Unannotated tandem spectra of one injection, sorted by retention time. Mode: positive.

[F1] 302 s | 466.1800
{104.0669, 11}
{184.0702, 23}
{448.4290, 100}
{449.1443, 86}

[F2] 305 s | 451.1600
{165.0316, 15}
{175.0159, 5}
{231.0789, 7}
{260.9934, 7}
{262.9976, 5}
{313.1209, 5}
{321.0299, 7}
{331.1315, 100}
{339.0394, 12}
{369.1839, 8}
{377.0929, 42}
{387.1946, 56}
{394.0907, 5}
{395.1021, 92}
{433.1552, 51}
{451.1631, 46}

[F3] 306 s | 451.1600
{331.0944, 4}
{387.1930, 50}
{393.1620, 8}
{394.2191, 36}
{395.0706, 100}
{433.1438, 44}

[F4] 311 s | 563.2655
{319.2739, 7}
{331.1867, 11}
{357.1154, 8}
{369.1680, 7}
{389.2231, 7}
{415.2347, 7}
{420.0494, 7}
{431.2867, 7}
{457.8584, 15}
{461.3146, 16}
{465.2682, 7}
{471.9921, 11}
{473.2110, 7}
{475.3362, 17}
{476.4665, 9}
{477.4250, 7}
{496.4785, 34}
{497.3476, 29}
{501.2384, 12}
{503.1606, 77}
{504.4714, 17}
{505.1962, 32}
{507.1702, 100}
{510.3053, 7}
{515.0046, 15}
{517.5977, 8}
{519.3027, 9}
{520.3789, 10}
{527.3482, 12}
{533.5205, 15}
{544.6494, 19}
{545.3113, 89}
{546.3564, 27}
{554.1629, 26}
{555.2892, 9}
{557.2595, 8}

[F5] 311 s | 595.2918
{213.0553, 4}
{409.1095, 4}
{425.1139, 28}
{481.1764, 100}
{539.2303, 9}

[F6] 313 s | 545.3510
{322.0424, 5}
{366.0772, 5}
{472.4326, 6}
{478.3805, 100}
{479.0794, 7}
{519.6766, 5}
{527.2548, 9}
{528.1396, 5}
{536.2141, 45}
{536.9138, 19}

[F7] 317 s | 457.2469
{123.0458, 5}
{154.1144, 6}
{156.1117, 36}
{253.1224, 7}
{271.1809, 4}
{281.2097, 7}
{311.0841, 5}
{325.1929, 10}
{327.2652, 11}
{339.3036, 5}
{353.3069, 4}
{357.3252, 4}
{359.3528, 5}
{369.1549, 8}
{372.1371, 4}
{380.1149, 5}
{383.3145, 6}
{385.2605, 4}
{390.2152, 100}
{391.0500, 5}
{397.1681, 30}
{398.2404, 6}
{399.2026, 20}
{401.2520, 7}
{411.2805, 4}
{413.3887, 20}
{415.2202, 4}
{421.2676, 18}
{422.2675, 6}
{439.2874, 48}
{440.2239, 17}
{448.7552, 8}

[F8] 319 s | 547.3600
{247.0633, 11}
{333.2426, 4}
{341.2227, 4}
{361.2575, 7}
{387.2332, 4}
{393.1455, 4}
{400.0490, 4}
{417.3545, 12}
{421.2162, 14}
{431.1850, 5}
{459.3201, 8}
{462.1347, 4}
{465.3036, 6}
{473.2401, 8}
{479.5155, 6}
{480.1680, 7}
{484.2845, 5}
{487.1557, 52}
{488.2683, 11}
{489.2290, 15}
{491.4364, 13}
{499.2007, 22}
{501.1750, 6}
{503.1703, 12}
{511.5697, 6}
{515.2535, 5}
{518.0041, 7}
{527.2376, 4}
{529.2145, 100}
{530.4024, 100}
{538.4313, 24}
{541.0895, 46}

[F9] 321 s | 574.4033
{321.9616, 12}
{344.0070, 7}
{365.6608, 6}
{474.1282, 5}
{497.7224, 8}
{502.5880, 7}
{507.3999, 72}
{508.0833, 14}
{514.1707, 6}
{516.3068, 5}
{527.2820, 8}
{539.3689, 7}
{542.3802, 4}
{556.5044, 21}
{557.3054, 21}
{565.2348, 100}
{565.9810, 30}

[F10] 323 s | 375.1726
{263.0476, 47}
{319.1103, 100}
{375.1734, 58}

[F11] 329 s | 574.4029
{327.1528, 9}
{416.7884, 20}
{444.2175, 10}
{454.3375, 11}
{471.1029, 19}
{472.3411, 14}
{473.2350, 13}
{473.8787, 11}
{480.9820, 100}
{481.8798, 31}
{485.9356, 10}
{487.0911, 15}
{488.2045, 15}
{493.3773, 10}
{497.2163, 16}
{502.0508, 8}
{502.8512, 13}
{506.7948, 12}
{507.9330, 13}
{511.2111, 8}
{512.3316, 30}
{514.2814, 22}
{515.1801, 15}
{516.2522, 11}
{517.6541, 26}
{520.6779, 16}
{537.9479, 9}
{539.3327, 33}
{542.4007, 18}
{554.5918, 12}
{555.4952, 18}
{556.3549, 100}
{557.3314, 88}
{564.7958, 17}
{565.4995, 61}
{566.3787, 8}

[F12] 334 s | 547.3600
{431.1606, 6}
{446.5348, 10}
{447.2161, 6}
{473.1875, 4}
{475.1345, 8}
{487.2155, 46}
{488.2698, 9}
{489.2809, 6}
{502.9185, 8}
{511.1935, 4}
{529.3024, 69}
{530.3080, 56}
{538.1900, 100}
{538.8109, 23}

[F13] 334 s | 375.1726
{263.0478, 59}
{319.1106, 100}
{375.1739, 49}

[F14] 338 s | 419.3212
{133.0845, 4}
{162.1111, 22}
{163.1173, 46}
{190.0840, 7}
{191.0902, 90}
{192.0962, 100}
{209.1228, 64}
{372.3102, 5}
{373.3162, 8}

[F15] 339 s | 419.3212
{163.1197, 6}
{191.0921, 14}
{192.0819, 12}
{208.2357, 12}
{209.1067, 100}
{372.3103, 7}
{373.3028, 10}
{400.3277, 17}
{401.3113, 26}

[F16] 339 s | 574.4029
{102.0677, 40}
{124.0809, 22}
{131.0692, 10}
{133.0862, 100}
{143.0105, 6}
{146.0954, 9}
{148.0808, 5}
{155.0997, 11}
{156.9198, 5}
{177.1125, 30}
{221.1387, 10}
{263.0381, 6}
{375.1608, 9}
{420.1777, 5}
{431.8589, 6}
{465.1130, 7}
{503.2776, 6}

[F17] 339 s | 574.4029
{221.1344, 6}
{352.1204, 7}
{381.2939, 8}
{395.9758, 6}
{400.4287, 5}
{411.8204, 8}
{502.8727, 10}
{520.4473, 67}
{524.7878, 100}
{539.2727, 5}
{548.1467, 9}
{556.4030, 33}
{557.4264, 22}
{559.1040, 5}
{565.9990, 10}
{570.2579, 4}

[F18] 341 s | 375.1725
{263.0478, 47}
{319.1105, 100}
{375.1737, 60}

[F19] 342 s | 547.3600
{474.9850, 10}
{487.3104, 10}
{529.3804, 11}
{530.4571, 9}
{538.1774, 100}
{538.8499, 34}

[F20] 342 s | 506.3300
{93.9157, 6}
{102.0675, 24}
{124.0811, 7}
{133.0863, 100}
{146.0943, 11}
{155.0996, 14}
{159.9747, 6}
{177.1123, 43}
{199.1268, 9}
{245.0008, 5}
{245.0126, 5}
{279.3312, 6}
{303.3569, 7}
{375.1625, 21}
{376.1758, 37}
{377.1794, 73}
{432.2386, 19}
{433.2424, 74}
{434.2255, 6}
{457.0036, 7}
{489.3060, 41}

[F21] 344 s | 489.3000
{319.1129, 5}
{320.1125, 13}
{321.1155, 15}
{375.1684, 13}
{376.1767, 62}
{377.1794, 100}
{432.2360, 5}
{433.2411, 18}

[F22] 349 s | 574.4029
{276.8394, 4}
{352.1507, 6}
{381.3227, 5}
{410.7076, 6}
{419.2908, 4}
{420.4131, 4}
{452.4694, 10}
{467.1495, 5}
{497.0023, 12}
{499.7984, 6}
{503.0397, 14}
{511.2920, 4}
{513.8237, 4}
{520.3853, 35}
{524.7968, 74}
{539.3629, 4}
{548.2631, 4}
{556.3665, 100}
{557.4108, 50}
{559.4946, 8}
{565.4148, 8}

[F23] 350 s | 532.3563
{431.1990, 9}
{487.2380, 40}
{515.3014, 100}

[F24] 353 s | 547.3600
{475.1549, 13}
{487.2514, 8}
{529.3217, 13}
{530.4219, 13}
{538.1685, 100}
{538.8665, 27}

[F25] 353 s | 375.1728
{263.0476, 47}
{319.1103, 100}
{375.1735, 59}

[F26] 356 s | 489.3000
{95.9250, 11}
{133.0850, 10}
{254.9763, 10}
{263.0410, 28}
{320.1144, 18}
{321.1129, 18}
{375.1732, 19}
{376.1762, 74}
{377.1790, 100}
{448.3770, 10}

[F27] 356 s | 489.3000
{376.2527, 7}
{377.2090, 8}
{432.2805, 39}
{433.2537, 100}
{471.3049, 45}
{472.3490, 52}

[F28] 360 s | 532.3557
{431.2092, 22}
{487.2656, 100}
{515.3420, 28}

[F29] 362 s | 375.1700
{263.0477, 27}
{319.1104, 100}
{375.1735, 98}

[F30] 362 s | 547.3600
{133.1352, 6}
{221.1903, 4}
{299.8988, 4}
{317.2707, 7}
{364.8123, 7}
{393.6631, 8}
{417.3279, 6}
{432.3295, 8}
{466.8608, 5}
{471.2588, 4}
{481.1153, 36}
{482.0154, 6}
{487.3521, 100}
{488.3195, 30}
{489.4847, 4}
{506.2179, 9}
{511.3349, 5}
{512.3421, 8}
{513.4813, 4}
{515.5977, 6}
{517.6804, 5}
{528.5767, 7}
{529.3477, 65}
{530.4882, 72}
{538.2914, 60}
{538.9546, 17}
{541.2022, 19}
{542.1423, 4}

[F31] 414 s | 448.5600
{129.0302, 13}
{131.0325, 14}
{141.1129, 5}
{289.2146, 4}
{290.1553, 7}
{340.2813, 9}
{348.7788, 100}
{431.5096, 40}
{439.7527, 27}

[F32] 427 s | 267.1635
{111.1053, 4}
{121.1275, 5}
{123.1621, 26}
{127.1639, 5}
{130.1151, 5}
{137.0996, 5}
{155.1941, 5}
{161.1986, 4}
{163.2016, 5}
{169.1406, 53}
{177.1595, 5}
{179.2273, 12}
{183.1816, 25}
{189.2062, 6}
{191.2288, 5}
{193.2352, 7}
{195.1412, 6}
{197.2052, 13}
{203.1666, 14}
{207.1224, 19}
{209.0985, 31}
{211.1003, 23}
{221.1555, 10}
{225.2440, 19}
{231.1128, 16}
{235.2592, 9}
{239.2478, 9}
{249.2383, 100}

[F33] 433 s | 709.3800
{123.0817, 11}
{136.1706, 11}
{139.0252, 14}
{174.9735, 13}
{183.9441, 11}
{184.0742, 51}
{243.1761, 12}
{270.9329, 13}
{286.1482, 16}
{474.3455, 14}
{481.1031, 28}
{649.3647, 100}
{650.3647, 18}
{665.6599, 55}
{667.3832, 34}

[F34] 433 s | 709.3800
{184.0476, 3}
{408.8647, 10}
{449.4418, 3}
{481.1679, 10}
{493.1652, 3}
{521.4371, 4}
{561.9071, 3}
{563.5458, 2}
{579.2731, 5}
{615.4053, 3}
{621.3501, 3}
{623.2746, 3}
{633.4703, 4}
{635.3057, 3}
{637.3290, 3}
{647.2966, 3}
{648.2793, 3}
{649.3440, 40}
{650.4915, 5}
{651.3682, 18}
{653.2482, 3}
{663.4996, 4}
{664.9041, 11}
{665.6192, 17}
{666.3443, 8}
{667.3790, 6}
{670.9243, 3}
{673.2997, 7}
{674.2968, 3}
{683.4313, 3}
{691.2376, 35}
{692.3820, 15}
{693.3632, 4}
{697.7288, 3}
{700.7187, 4}
{709.3741, 100}

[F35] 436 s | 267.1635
{109.1206, 10}
{121.1617, 8}
{123.0936, 30}
{125.0781, 7}
{133.1201, 6}
{139.1457, 7}
{153.0961, 5}
{154.9425, 6}
{161.1783, 8}
{163.0624, 11}
{165.1754, 9}
{169.0381, 54}
{173.2199, 4}
{175.1867, 4}
{176.1846, 7}
{179.1389, 14}
{183.1709, 14}
{185.1443, 9}
{189.0504, 5}
{193.1759, 5}
{197.1119, 27}
{203.1198, 19}
{207.1852, 16}
{209.1683, 24}
{211.1009, 33}
{213.0188, 6}
{221.2729, 19}
{225.1013, 35}
{231.1443, 23}
{235.2962, 4}
{239.2232, 11}
{249.1777, 100}
{250.2501, 5}

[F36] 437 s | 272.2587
{95.0855, 13}
{109.1013, 11}
{111.0442, 5}
{111.1171, 5}
{123.1172, 9}
{137.1331, 4}
{167.1068, 10}
{175.1498, 5}
{187.1480, 4}
{211.2064, 13}
{215.1791, 4}
{244.2637, 16}
{254.2484, 40}
{255.1246, 5}
{255.2325, 100}

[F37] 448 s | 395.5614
{95.0863, 100}

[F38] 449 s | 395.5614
{95.0374, 73}
{96.0631, 8}
{239.1463, 5}
{307.2166, 5}
{335.2437, 9}
{337.2164, 5}
{349.4024, 17}
{377.4363, 100}
{378.3160, 9}

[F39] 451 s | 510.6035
{133.0845, 6}
{134.0909, 4}
{162.1111, 10}
{163.1174, 49}
{164.1235, 32}
{191.0903, 41}
{192.0963, 100}
{193.1024, 36}
{210.1293, 73}

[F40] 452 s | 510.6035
{163.0969, 13}
{191.1117, 15}
{192.0865, 39}
{193.0578, 14}
{209.1837, 6}
{210.1118, 100}
{211.1225, 7}
{492.5851, 64}
{493.4401, 7}

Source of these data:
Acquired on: LTQ Velos ETD
Method: LC-MS/MS lipidomics, positive mode
Run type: pooled QC
Dataset: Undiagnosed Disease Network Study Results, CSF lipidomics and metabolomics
